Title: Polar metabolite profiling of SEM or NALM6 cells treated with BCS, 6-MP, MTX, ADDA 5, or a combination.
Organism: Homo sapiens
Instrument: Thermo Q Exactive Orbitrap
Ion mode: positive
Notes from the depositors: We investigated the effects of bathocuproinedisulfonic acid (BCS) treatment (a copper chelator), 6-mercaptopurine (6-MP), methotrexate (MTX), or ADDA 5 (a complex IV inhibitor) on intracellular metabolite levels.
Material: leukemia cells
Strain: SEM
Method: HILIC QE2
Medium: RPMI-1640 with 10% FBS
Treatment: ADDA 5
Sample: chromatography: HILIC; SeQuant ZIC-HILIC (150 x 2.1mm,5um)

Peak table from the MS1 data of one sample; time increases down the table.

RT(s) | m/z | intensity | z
149 | 277.081 | 1.8e5 | -
150 | 221.055 | 9.5e5 | -
150 | 412.129 | 7.3e5 | -
150 | 193.078 | 5.5e5 | -
150 | 178.061 | 3.8e5 | -
150 | 238.118 | 3.8e5 | -
150 | 180.113 | 3.6e5 | -
150 | 257.059 | 2.5e5 | -
150 | 88.021 | 2.1e5 | -
150 | 435.108 | 1.8e5 | -
151 | 208.108 | 7.9e5 | -
151 | 300.071 | 4.5e5 | -
151 | 226.082 | 4.4e5 | -
151 | 211.045 | 3.6e5 | -
151 | 206.092 | 3.2e5 | -
151 | 160.076 | 2.9e5 | -
151 | 193.061 | 2.8e5 | -
151 | 107.060 | 2.8e5 | -
151 | 432.039 | 2.5e5 | -
151 | 179.064 | 2.4e5 | -
151 | 336.325 | 1.9e5 | -
153 | 221.092 | 7.5e5 | -
153 | 181.097 | 5.7e5 | -
153 | 371.107 | 4.2e5 | -
153 | 126.079 | 3.8e5 | -
153 | 199.071 | 3.8e5 | -
153 | 271.055 | 3.7e5 | -
153 | 340.145 | 3.6e5 | -
153 | 150.068 | 3.0e5 | -
153 | 394.069 | 3.0e5 | -
153 | 864.643 | 2.1e5 | -
153 | 420.318 | 1.7e5 | -
153 | 306.263 | 1.6e5 | -
154 | 167.087 | 1.1e6 | -
154 | 181.026 | 4.5e5 | -
154 | 191.101 | 2.8e5 | -
154 | 194.081 | 2.7e5 | -
154 | 192.077 | 2.6e5 | -
154 | 237.087 | 2.5e5 | -
154 | 798.596 | 2.0e5 | -
156 | 388.056 | 1.0e6 | 1
156 | 333.155 | 6.4e5 | -
156 | 267.097 | 5.3e5 | -
156 | 208.016 | 3.6e5 | -
156 | 87.623 | 2.6e5 | -
157 | 478.091 | 3.9e5 | -
157 | 373.063 | 3.6e5 | -
157 | 234.077 | 3.3e5 | -
157 | 89.060 | 3.1e5 | -
157 | 356.036 | 2.8e5 | -
157 | 393.069 | 2.0e5 | -
157 | 229.199 | 1.9e5 | -
157 | 175.148 | 1.6e5 | -
159 | 207.076 | 3.2e5 | -
159 | 138.091 | 3.1e5 | -
159 | 424.154 | 1.8e5 | -
159 | 264.097 | 1.2e5 | -
160 | 168.123 | 2.8e5 | -
160 | 223.071 | 2.2e5 | -
160 | 265.081 | 1.5e5 | -
162 | 198.095 | 5.2e5 | -
162 | 110.023 | 4.9e5 | -
162 | 189.113 | 4.5e5 | -
162 | 502.243 | 1.9e5 | -
162 | 427.071 | 1.3e5 | -
163 | 337.102 | 7.4e5 | -
163 | 357.128 | 6.0e5 | -
163 | 368.070 | 4.6e5 | -
163 | 227.102 | 4.2e5 | -
163 | 151.050 | 2.9e5 | -
163 | 130.086 | 2.8e5 | -
163 | 417.139 | 2.3e5 | -
163 | 161.071 | 1.7e5 | -
163 | 296.096 | 1.4e5 | -
165 | 95.060 | 1.1e6 | -
165 | 283.092 | 1.0e6 | 1
165 | 264.107 | 2.5e5 | -
165 | 343.076 | 2.0e5 | -
166 | 425.074 | 3.5e5 | -
166 | 128.070 | 1.7e5 | -
166 | 156.077 | 1.3e5 | -
168 | 431.036 | 8.6e5 | -
168 | 228.048 | 1.9e5 | -
168 | 208.169 | 1.8e5 | -
169 | 299.087 | 9.0e5 | 1
169 | 278.113 | 7.4e5 | -
169 | 298.096 | 5.9e5 | -
169 | 332.330 | 3.9e5 | -
169 | 363.165 | 2.5e5 | -
169 | 199.108 | 2.4e5 | -
169 | 208.154 | 2.3e5 | -
169 | 354.129 | 1.4e5 | -
171 | 555.110 | 7.7e5 | -
171 | 233.092 | 5.3e5 | -
171 | 206.066 | 4.4e5 | -
171 | 281.076 | 3.9e5 | -
171 | 136.039 | 2.5e5 | -
171 | 664.455 | 1.7e5 | -
171 | 277.129 | 1.5e5 | -
172 | 287.123 | 3.9e5 | -
172 | 228.069 | 3.5e5 | -
172 | 368.080 | 2.0e5 | -
172 | 265.070 | 1.7e5 | -
174 | 278.074 | 1.1e6 | -
174 | 196.060 | 9.9e5 | -
174 | 524.096 | 8.0e5 | 1
174 | 321.069 | 3.0e5 | -
174 | 577.091 | 2.5e5 | -
174 | 96.044 | 2.2e5 | -
174 | 450.096 | 2.2e5 | -
174 | 172.133 | 2.1e5 | -
174 | 546.079 | 1.7e5 | -
174 | 282.108 | 1.3e5 | -
175 | 166.088 | 2.4e5 | -
175 | 268.081 | 1.6e5 | -
175 | 297.134 | 1.3e5 | -
175 | 108.068 | 1.3e5 | -
177 | 285.071 | 3.2e5 | -
177 | 180.065 | 3.2e5 | -
177 | 355.004 | 2.7e5 | -
177 | 178.159 | 2.0e5 | -
177 | 461.206 | 1.0e5 | -
178 | 268.129 | 7.4e5 | -
178 | 190.061 | 3.8e5 | -
178 | 118.050 | 3.5e5 | -
178 | 166.104 | 2.4e5 | -
178 | 154.061 | 2.2e5 | -
178 | 419.016 | 2.0e5 | -
178 | 126.066 | 1.8e5 | -
178 | 154.097 | 1.8e5 | -
178 | 178.050 | 1.6e5 | -
178 | 247.088 | 1.4e5 | -
180 | 157.035 | 4.0e5 | -
180 | 128.051 | 3.9e5 | -
180 | 74.060 | 2.7e5 | -
180 | 210.087 | 2.6e5 | -
180 | 281.113 | 1.9e5 | -
180 | 328.121 | 1.7e5 | -
180 | 172.141 | 1.4e5 | -
180 | 409.015 | 1.3e5 | -
180 | 436.153 | 1.2e5 | -
181 | 355.063 | 7.2e5 | -
181 | 576.088 | 5.5e5 | -
181 | 213.058 | 3.1e5 | -
181 | 134.081 | 2.5e5 | -
181 | 124.039 | 2.3e5 | -
181 | 175.050 | 1.9e5 | -
181 | 86.060 | 1.4e5 | -
182 | 129.075 | 7.6e5 | -
182 | 80.021 | 3.7e5 | -
182 | 120.048 | 3.7e5 | -
182 | 289.102 | 2.6e5 | -
182 | 391.074 | 1.8e5 | -
182 | 164.143 | 1.7e5 | -
182 | 231.097 | 1.3e5 | -
184 | 211.071 | 6.0e5 | -
184 | 167.094 | 5.7e5 | -
184 | 240.079 | 5.0e5 | -
184 | 162.102 | 4.3e5 | -
184 | 166.091 | 4.2e5 | -
184 | 363.025 | 3.6e5 | -
184 | 352.320 | 2.4e5 | -
184 | 339.129 | 2.0e5 | -
185 | 327.118 | 9.2e5 | -
185 | 296.123 | 4.6e5 | -
185 | 323.032 | 4.4e5 | -
185 | 166.090 | 3.9e5 | -
185 | 212.102 | 3.8e5 | -
185 | 194.045 | 3.7e5 | -
185 | 324.064 | 3.6e5 | -
185 | 289.055 | 3.3e5 | -
185 | 280.128 | 2.3e5 | -
185 | 152.082 | 2.1e5 | -
185 | 548.062 | 1.8e5 | -
185 | 312.115 | 1.4e5 | -
187 | 114.055 | 9.4e5 | -
187 | 253.081 | 5.1e5 | -
187 | 307.038 | 2.5e5 | -
187 | 242.077 | 2.4e5 | -
187 | 228.097 | 2.2e5 | -
187 | 140.082 | 1.9e5 | -
187 | 342.046 | 1.8e5 | -
187 | 299.123 | 1.8e5 | -
187 | 207.124 | 1.7e5 | -
187 | 266.076 | 1.5e5 | -
187 | 255.108 | 1.4e5 | -
187 | 442.145 | 1.2e5 | -
188 | 335.084 | 5.3e5 | -
188 | 170.117 | 5.2e5 | -
188 | 257.113 | 3.9e5 | -
188 | 142.123 | 2.5e5 | -
188 | 467.090 | 1.8e5 | -
188 | 124.112 | 1.5e5 | -
188 | 216.050 | 1.4e5 | -
188 | 319.089 | 1.4e5 | -
188 | 226.082 | 1.3e5 | -
188 | 351.129 | 1.2e5 | -
190 | 297.107 | 1.0e6 | 1
190 | 216.086 | 4.4e5 | -
190 | 351.166 | 4.1e5 | -
190 | 298.139 | 2.7e5 | -
190 | 188.128 | 1.8e5 | -
190 | 338.134 | 1.7e5 | -
190 | 761.990 | 1.6e5 | -
190 | 385.087 | 1.6e5 | -
190 | 161.096 | 1.3e5 | -
190 | 424.134 | 1.2e5 | -
190 | 150.068 | 1.2e5 | -
190 | 436.095 | 1.1e5 | -
191 | 185.044 | 4.2e5 | -
191 | 132.065 | 4.0e5 | -
191 | 130.050 | 3.8e5 | -
191 | 112.039 | 3.2e5 | -
191 | 501.134 | 2.4e5 | -
191 | 326.134 | 1.8e5 | -
191 | 199.071 | 1.6e5 | -
191 | 284.087 | 1.5e5 | -
191 | 148.097 | 1.5e5 | -
191 | 366.129 | 1.4e5 | -
191 | 368.108 | 1.3e5 | -
193 | 547.058 | 5.6e5 | -
193 | 172.060 | 4.3e5 | -
193 | 316.066 | 3.2e5 | -
193 | 498.879 | 3.0e5 | -
193 | 168.011 | 2.7e5 | -
193 | 451.025 | 2.3e5 | -
193 | 184.108 | 1.9e5 | -
193 | 342.130 | 1.4e5 | -
193 | 297.134 | 1.3e5 | -
193 | 256.129 | 1.2e5 | -
193 | 175.123 | 1.1e5 | -
194 | 414.113 | 4.6e5 | -
194 | 418.069 | 4.0e5 | -
194 | 146.980 | 3.2e5 | -
194 | 224.103 | 2.8e5 | -
194 | 308.123 | 2.2e5 | -
194 | 437.166 | 2.1e5 | -
194 | 384.139 | 2.1e5 | -
194 | 424.153 | 1.8e5 | -
194 | 465.074 | 1.4e5 | -
196 | 140.070 | 4.5e5 | -
196 | 283.055 | 1.7e5 | -
196 | 449.112 | 1.4e5 | -
196 | 158.117 | 1.1e5 | -
196 | 194.117 | 1.1e5 | -
196 | 394.123 | 1.1e5 | -
197 | 204.123 | 1.9e5 | -
197 | 324.118 | 1.6e5 | -
197 | 200.092 | 1.6e5 | -
197 | 485.139 | 1.6e5 | -
197 | 191.164 | 1.4e5 | -
199 | 354.129 | 2.5e5 | -
199 | 288.118 | 1.7e5 | -
199 | 181.061 | 1.1e5 | -
200 | 126.055 | 7.1e5 | -
200 | 196.108 | 6.3e5 | -
200 | 185.082 | 5.4e5 | -
200 | 365.095 | 3.1e5 | -
200 | 382.069 | 2.9e5 | -
200 | 226.118 | 2.7e5 | -
200 | 254.113 | 2.5e5 | -
200 | 226.071 | 1.7e5 | -
200 | 198.076 | 1.7e5 | -
200 | 217.070 | 1.2e5 | -
202 | 329.097 | 1.1e6 | 1
202 | 311.073 | 4.9e5 | -
202 | 119.060 | 4.6e5 | -
202 | 187.071 | 2.3e5 | -
202 | 626.012 | 2.0e5 | -
202 | 246.097 | 1.8e5 | -
202 | 168.104 | 1.5e5 | -
202 | 366.129 | 1.2e5 | -
203 | 443.092 | 4.5e5 | -
203 | 184.084 | 3.6e5 | -
203 | 303.070 | 3.6e5 | -
203 | 185.103 | 2.6e5 | -
203 | 911.850 | 1.9e5 | -
203 | 270.116 | 1.3e5 | -
203 | 357.092 | 1.2e5 | -
203 | 837.616 | 1.2e5 | -
204 | 594.041 | 9.3e5 | -
204 | 311.087 | 5.5e5 | -
204 | 370.123 | 2.5e5 | -
204 | 158.081 | 2.4e5 | -
204 | 222.097 | 2.1e5 | -
204 | 596.037 | 1.7e5 | -
204 | 168.079 | 1.7e5 | -
204 | 185.026 | 1.7e5 | -
204 | 160.087 | 1.5e5 | -
204 | 284.294 | 1.4e5 | -
204 | 724.526 | 1.1e5 | -
206 | 343.129 | 5.8e5 | -
206 | 169.061 | 3.3e5 | -
206 | 328.077 | 2.4e5 | -
207 | 910.848 | 5.0e5 | -
207 | 157.170 | 3.6e5 | -
207 | 377.165 | 2.8e5 | -
207 | 483.907 | 2.1e5 | -
207 | 484.901 | 2.0e5 | -
207 | 101.071 | 1.1e5 | -
209 | 124.087 | 9.2e5 | -
209 | 186.089 | 8.5e5 | -
209 | 284.123 | 3.8e5 | -
209 | 211.088 | 3.2e5 | -
209 | 289.065 | 2.6e5 | -
209 | 350.059 | 2.0e5 | -
209 | 167.074 | 1.6e5 | -
209 | 175.123 | 1.6e5 | -
209 | 245.065 | 1.4e5 | -
209 | 536.165 | 1.3e5 | -
209 | 169.085 | 9.7e4 | -
210 | 142.050 | 7.0e5 | -
210 | 242.113 | 2.9e5 | -
210 | 595.044 | 2.8e5 | -
210 | 182.092 | 2.5e5 | -
210 | 192.081 | 2.3e5 | -
210 | 354.082 | 2.3e5 | -
210 | 318.081 | 2.2e5 | -
210 | 185.159 | 2.0e5 | -
210 | 271.044 | 2.0e5 | -
210 | 254.077 | 1.7e5 | -
210 | 385.048 | 1.6e5 | -
210 | 900.857 | 1.6e5 | -
210 | 444.098 | 1.4e5 | -
210 | 122.060 | 1.4e5 | -
212 | 152.071 | 9.9e5 | -
212 | 193.078 | 8.1e5 | -
212 | 144.065 | 5.2e5 | -
212 | 905.892 | 5.2e5 | 1
212 | 157.061 | 3.3e5 | -
212 | 100.039 | 3.3e5 | -
212 | 134.060 | 2.3e5 | -
212 | 328.063 | 1.8e5 | -
212 | 894.848 | 1.7e5 | -
212 | 219.057 | 1.6e5 | -
212 | 358.367 | 1.6e5 | -
212 | 263.069 | 1.2e5 | -
213 | 111.055 | 1.0e6 | -
213 | 184.060 | 6.3e5 | -
213 | 235.069 | 3.7e5 | -
213 | 200.103 | 2.7e5 | -
213 | 411.096 | 2.4e5 | -
213 | 381.090 | 2.0e5 | -
213 | 664.456 | 1.8e5 | -
213 | 229.118 | 1.4e5 | -
213 | 200.184 | 1.3e5 | -
213 | 265.081 | 1.3e5 | -
213 | 662.021 | 1.2e5 | -
215 | 196.080 | 4.4e5 | -
215 | 113.067 | 3.3e5 | -
215 | 548.010 | 2.7e5 | -
215 | 912.845 | 2.3e5 | -
215 | 543.109 | 2.2e5 | -
215 | 128.070 | 2.2e5 | -
215 | 243.108 | 1.9e5 | -
215 | 273.108 | 1.7e5 | -
215 | 147.080 | 1.3e5 | -
215 | 221.092 | 1.1e5 | -
215 | 450.917 | 9.5e4 | -
216 | 482.905 | 1.0e6 | -
216 | 202.071 | 8.4e5 | -
216 | 907.889 | 2.0e5 | -
216 | 523.955 | 1.7e5 | -
216 | 81.045 | 1.4e5 | -
216 | 212.164 | 1.3e5 | -
216 | 599.056 | 1.3e5 | -
216 | 297.134 | 1.1e5 | -
218 | 156.077 | 9.6e5 | -
218 | 874.923 | 9.2e5 | 1
218 | 323.104 | 4.5e5 | -
218 | 114.068 | 4.0e5 | -
218 | 685.019 | 4.0e5 | -
218 | 235.007 | 3.3e5 | -
218 | 234.133 | 3.0e5 | -
218 | 166.094 | 2.6e5 | -
218 | 88.021 | 1.7e5 | -
218 | 270.061 | 1.6e5 | -
218 | 531.145 | 1.2e5 | -
218 | 202.107 | 1.1e5 | -
219 | 468.903 | 3.4e5 | -
219 | 572.009 | 1.6e5 | -
219 | 502.243 | 1.4e5 | -
219 | 214.180 | 1.2e5 | -
220 | 269.046 | 7.1e5 | -
220 | 159.076 | 4.1e5 | -
220 | 491.103 | 3.5e5 | -
220 | 113.067 | 3.3e5 | -
220 | 467.909 | 3.1e5 | -
220 | 369.092 | 3.1e5 | -
220 | 138.066 | 2.7e5 | -
220 | 395.089 | 2.6e5 | -
220 | 474.009 | 1.9e5 | -
220 | 532.014 | 1.6e5 | -
220 | 422.977 | 1.5e5 | -
220 | 433.330 | 1.3e5 | -
220 | 173.092 | 1.3e5 | -
220 | 234.185 | 1.2e5 | -
220 | 187.060 | 1.1e5 | -
222 | 453.161 | 3.4e5 | -
222 | 262.091 | 3.3e5 | -
